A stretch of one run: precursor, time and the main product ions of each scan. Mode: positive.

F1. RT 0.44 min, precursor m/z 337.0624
strong (>30%): 174.9919 217.0022 337.0640
medium (5-30%): 132.0037 193.0028 203.0775 204.0249 235.0128 265.0648 279.0566

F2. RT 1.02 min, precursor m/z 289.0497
strong (>30%): 261.0548 279.0655
medium (5-30%): 56.9653 90.9767 174.0230 192.0336 215.0497 243.0437 249.0615 262.0586

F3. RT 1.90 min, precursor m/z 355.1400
strong (>30%): 355.1366
weak (<5%): 90.9767 152.0920 154.0230 220.9351 227.0788 233.9050 238.9089 308.9001 324.7962

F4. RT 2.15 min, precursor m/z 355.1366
strong (>30%): 355.1368
weak (<5%): 78.8730 79.0864 87.0443 90.9768 117.0549 140.8789 263.8009 308.9019 317.1965

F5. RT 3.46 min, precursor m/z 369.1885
strong (>30%): 369.1888
medium (5-30%): 50.9002 123.0418 198.1209 199.9696 236.2929 357.3850
weak (<5%): 58.9003

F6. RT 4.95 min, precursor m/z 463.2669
strong (>30%): 463.2668
weak (<5%): 69.0338 69.0702 71.0858 81.0700 83.0857 97.1012 111.1170 246.2310 264.2398

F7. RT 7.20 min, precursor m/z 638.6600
strong (>30%): 309.3265 310.3107
medium (5-30%): 74.0967 311.3135 327.3368 593.5998
weak (<5%): 328.3406

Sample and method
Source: Mus musculus
Instrument: Q Exactive
Time: 10 weeks
Material: blood plasma
Study: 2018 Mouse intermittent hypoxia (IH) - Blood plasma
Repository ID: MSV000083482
